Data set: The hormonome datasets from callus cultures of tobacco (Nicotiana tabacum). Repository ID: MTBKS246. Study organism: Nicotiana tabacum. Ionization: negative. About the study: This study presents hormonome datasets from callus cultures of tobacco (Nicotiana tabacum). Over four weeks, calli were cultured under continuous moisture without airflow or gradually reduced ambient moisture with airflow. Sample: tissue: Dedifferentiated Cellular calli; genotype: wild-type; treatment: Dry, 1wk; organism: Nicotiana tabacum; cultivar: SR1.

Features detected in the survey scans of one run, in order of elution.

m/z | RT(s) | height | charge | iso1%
214.036 | 885 | 9.1e2 | - | -
214.003 | 886 | 2.0e3 | - | -
214.109 | 887 | 3.9e3 | - | -
209.155 | 887 | 1.1e3 | - | -
214.063 | 888 | 1.7e3 | - | -
214.081 | 889 | 1.1e3 | - | -
214.150 | 890 | 1.8e3 | - | -
208.985 | 892 | 1.7e3 | - | -
209.101 | 893 | 2.9e3 | - | -
214.072 | 894 | 1.2e3 | - | -
209.013 | 899 | 1.5e3 | - | -
213.952 | 902 | 7.3e2 | - | -
214.063 | 903 | 1.5e3 | - | -
209.082 | 905 | 3.3e4 | - | -
214.072 | 907 | 1.1e3 | - | -
214.081 | 908 | 1.0e3 | - | -
214.149 | 911 | 8.7e5 | - | -
209.119 | 913 | 2.5e4 | - | -
209.057 | 915 | 1.5e3 | - | -
214.003 | 917 | 1.4e3 | - | -
209.013 | 918 | 1.5e3 | - | -
209.020 | 918 | 7.8e2 | - | -
214.081 | 920 | 8.4e2 | - | -
209.155 | 921 | 2.2e3 | - | -
214.063 | 922 | 1.4e3 | - | -
214.088 | 924 | 1.5e4 | - | -
214.072 | 930 | 1.2e3 | - | -
214.072 | 933 | 1.2e3 | - | -
208.985 | 934 | 1.9e3 | - | -
209.057 | 934 | 1.1e3 | - | -
214.063 | 935 | 1.8e3 | - | -
209.013 | 938 | 1.5e3 | - | -
209.058 | 939 | 1.3e3 | - | -
209.009 | 942 | 3.5e3 | - | -
214.072 | 942 | 9.2e2 | - | -
209.056 | 946 | 1.5e3 | - | -
214.003 | 946 | 1.7e3 | - | -
214.063 | 946 | 1.4e3 | - | -
214.063 | 950 | 1.4e3 | - | -
208.985 | 951 | 1.4e3 | - | -
214.109 | 953 | 1.5e3 | - | -
209.101 | 955 | 3.2e4 | - | -
208.985 | 959 | 1.6e3 | - | -
214.182 | 959 | 1.4e3 | - | -
214.072 | 962 | 1.1e3 | - | -
214.150 | 962 | 8.6e2 | - | -
214.109 | 963 | 1.6e3 | - | -
209.056 | 964 | 1.3e3 | - | -
214.036 | 965 | 1.0e3 | - | -
214.003 | 967 | 1.5e3 | - | -
209.082 | 967 | 2.5e5 | - | -
209.101 | 967 | 1.0e5 | - | -
209.155 | 970 | 1.7e3 | - | -
214.063 | 970 | 1.4e3 | - | -
214.109 | 970 | 1.3e3 | - | -
214.072 | 974 | 1.1e3 | - | -
214.072 | 976 | 1.2e3 | - | -
214.109 | 977 | 1.7e3 | - | -
214.154 | 978 | 1.1e3 | - | -
209.013 | 978 | 1.5e3 | - | -
214.003 | 982 | 1.4e3 | - | -
214.036 | 982 | 8.8e2 | - | -
214.081 | 983 | 1.1e3 | - | -
214.063 | 984 | 1.6e3 | - | -
214.153 | 985 | 1.4e3 | - | -
209.005 | 986 | 6.2e3 | - | -
209.155 | 987 | 1.7e3 | - | -
214.145 | 988 | 6.7e3 | - | -
209.101 | 988 | 1.2e3 | - | -
214.109 | 989 | 1.6e3 | - | -
214.063 | 989 | 1.3e3 | - | -
209.021 | 990 | 1.2e3 | - | -
208.985 | 991 | 1.5e3 | - | -
214.003 | 992 | 1.9e3 | - | -
214.036 | 992 | 9.7e2 | - | -
214.109 | 993 | 1.3e3 | - | -
209.021 | 995 | 1.1e3 | - | -
209.013 | 995 | 1.1e3 | - | -
214.080 | 996 | 1.0e3 | - | -
214.109 | 998 | 1.3e3 | - | -
214.153 | 1000 | 2.1e3 | - | -
208.985 | 1000 | 1.6e3 | - | -
214.003 | 1000 | 2.0e3 | - | -
214.063 | 1002 | 1.7e3 | - | -
209.046 | 1003 | 7.3e3 | - | -
214.109 | 1004 | 1.6e3 | - | -
209.057 | 1005 | 1.9e3 | - | -
208.940 | 1010 | 3.9e3 | - | -
209.102 | 1010 | 8.7e2 | - | -
214.109 | 1011 | 1.5e3 | - | -
214.063 | 1011 | 1.2e3 | - | -
209.013 | 1014 | 1.6e3 | - | -
214.003 | 1014 | 1.6e3 | - | -
208.985 | 1017 | 1.8e3 | - | -
214.063 | 1019 | 1.5e3 | - | -
333.111 | 1021 | 2.2e3 | - | -
333.083 | 1022 | 1.6e3 | - | -
331.071 | 1022 | 2.3e3 | - | -
333.156 | 1023 | 3.9e3 | - | -
333.099 | 1024 | 1.9e3 | - | -
333.229 | 1024 | 1.8e3 | - | -
333.208 | 1026 | 2.5e3 | - | -
333.183 | 1027 | 3.4e3 | - | -
333.023 | 1028 | 1.5e3 | - | -
331.177 | 1029 | 8.9e4 | - | -
333.151 | 1030 | 2.4e4 | - | -
331.141 | 1031 | 1.8e4 | - | -
333.023 | 1032 | 1.4e3 | - | -
331.120 | 1035 | 8.9e3 | - | -
331.250 | 1035 | 1.1e4 | - | -
333.099 | 1036 | 1.6e3 | - | -
331.131 | 1036 | 4.1e3 | - | -
333.135 | 1037 | 6.8e3 | - | -
331.046 | 1038 | 2.4e3 | - | -
333.120 | 1041 | 3.2e3 | - | -
331.203 | 1042 | 2.7e3 | - | -
333.183 | 1042 | 1.6e3 | - | -
333.147 | 1043 | 1.9e3 | - | -
331.167 | 1043 | 2.6e3 | - | -
331.000 | 1044 | 1.2e4 | - | -
333.208 | 1046 | 1.5e3 | - | -
333.031 | 1048 | 7.7e3 | - | -
333.245 | 1050 | 4.3e3 | - | -
331.240 | 1050 | 5.0e5 | - | -
333.182 | 1052 | 1.8e3 | - | -
331.192 | 1054 | 4.2e3 | - | -
331.104 | 1057 | 4.8e3 | - | -
333.147 | 1059 | 1.6e3 | - | -
333.182 | 1059 | 1.4e3 | - | -
331.168 | 1060 | 2.4e3 | - | -
333.099 | 1061 | 2.2e3 | - | -
333.156 | 1062 | 5.0e3 | - | -
333.120 | 1062 | 3.0e3 | - | -
333.022 | 1062 | 1.6e3 | - | -
333.207 | 1062 | 1.4e3 | - | -
331.131 | 1062 | 1.4e3 | - | -
333.031 | 1069 | 1.9e3 | - | -
331.192 | 1069 | 2.0e3 | - | -
333.147 | 1070 | 1.6e3 | - | -
333.182 | 1073 | 1.7e3 | - | -
331.177 | 1074 | 7.5e4 | - | -
331.203 | 1074 | 9.4e3 | - | -
330.983 | 1079 | 2.4e3 | - | -
333.168 | 1080 | 1.8e6 | - | -
331.095 | 1081 | 1.9e3 | - | -
331.192 | 1083 | 2.0e3 | - | -
331.081 | 1084 | 1.3e3 | - | -
333.207 | 1084 | 2.1e3 | - | -
331.131 | 1085 | 1.6e3 | - | -
330.984 | 1085 | 2.1e3 | - | -
331.167 | 1086 | 4.1e3 | - | -
333.075 | 1089 | 1.9e3 | - | -
331.015 | 1089 | 2.0e3 | - | -
331.249 | 1091 | 1.3e4 | - | -
330.984 | 1093 | 1.9e3 | - | -
331.131 | 1093 | 1.7e3 | - | -
333.075 | 1093 | 2.7e3 | - | -
331.118 | 1093 | 5.6e3 | - | -
333.157 | 1095 | 5.3e3 | - | -
333.182 | 1096 | 1.7e3 | - | -
331.153 | 1097 | 9.9e4 | - | -
331.177 | 1097 | 7.5e4 | - | -
333.208 | 1097 | 1.7e3 | - | -
333.182 | 1099 | 2.0e3 | - | -
331.203 | 1100 | 3.3e3 | - | -
330.984 | 1102 | 1.4e3 | - | -
333.229 | 1103 | 3.3e3 | - | -
331.131 | 1104 | 1.8e3 | - | -
333.192 | 1107 | 1.2e5 | - | -
333.084 | 1109 | 1.2e3 | - | -
331.095 | 1109 | 9.8e2 | - | -
322.070 | 1112 | 2.7e3 | - | -
322.151 | 1112 | 2.3e3 | - | -
328.222 | 1114 | 1.3e5 | - | -
328.140 | 1115 | 1.4e3 | - | -
328.149 | 1118 | 3.2e3 | - | -
328.177 | 1119 | 5.3e3 | - | -
322.166 | 1122 | 1.2e3 | - | -
328.119 | 1123 | 3.2e3 | - | -
328.129 | 1127 | 1.2e3 | - | -
328.223 | 1131 | 4.9e5 | - | -
322.175 | 1132 | 4.3e3 | - | -
322.166 | 1133 | 2.6e3 | - | -
322.166 | 1135 | 1.5e3 | - | -
328.177 | 1136 | 1.4e3 | - | -
322.203 | 1136 | 1.3e3 | - | -
322.188 | 1137 | 2.1e3 | - | -
322.138 | 1139 | 1.5e3 | - | -
322.203 | 1142 | 1.8e3 | - | -
328.176 | 1143 | 2.7e3 | - | -
328.149 | 1145 | 3.6e3 | - | -
328.212 | 1147 | 1.8e3 | - | -
322.094 | 1148 | 1.8e3 | - | -
322.094 | 1152 | 1.7e3 | - | -
322.166 | 1153 | 2.5e3 | - | -
322.138 | 1154 | 3.0e3 | - | -
328.139 | 1158 | 3.6e3 | - | -
322.211 | 1161 | 1.8e3 | - | -
328.089 | 1162 | 1.8e3 | - | -
328.167 | 1163 | 1.2e3 | - | -
328.089 | 1168 | 1.2e3 | - | -
322.175 | 1171 | 4.4e3 | - | -
322.130 | 1172 | 1.8e3 | - | -
328.223 | 1173 | 4.5e6 | - | -
322.203 | 1173 | 2.9e4 | - | -
328.185 | 1175 | 2.0e4 | - | -
328.140 | 1177 | 3.8e3 | - | -
322.167 | 1180 | 2.1e3 | - | -
328.177 | 1183 | 2.4e3 | - | -
328.203 | 1184 | 2.4e3 | - | -
328.167 | 1187 | 1.0e3 | - | -
322.093 | 1187 | 1.3e3 | - | -
328.120 | 1187 | 2.1e3 | - | -
328.177 | 1189 | 1.5e3 | - | -
328.249 | 1189 | 1.9e3 | - | -
328.213 | 1194 | 2.2e3 | - | -
322.166 | 1197 | 1.4e3 | - | -
328.168 | 1197 | 1.2e3 | - | -
322.211 | 1199 | 3.1e3 | - | -
322.188 | 1200 | 2.6e3 | - | -
328.177 | 1201 | 1.6e3 | - | -
322.166 | 1201 | 1.5e3 | - | -
328.149 | 1203 | 2.8e3 | - | -
322.136 | 1203 | 2.4e4 | - | -
322.203 | 1206 | 1.8e3 | - | -
328.149 | 1207 | 2.4e3 | - | -
328.140 | 1210 | 3.1e3 | - | -
322.116 | 1210 | 1.1e3 | - | -
328.120 | 1211 | 1.0e3 | - | -
322.167 | 1212 | 1.6e3 | - | -
328.177 | 1212 | 1.7e3 | - | -
328.177 | 1216 | 1.5e3 | - | -
328.149 | 1217 | 1.9e3 | - | -
322.167 | 1222 | 1.8e3 | - | -
322.212 | 1223 | 1.0e3 | - | -
328.177 | 1226 | 1.1e3 | - | -
322.203 | 1227 | 1.8e3 | - | -
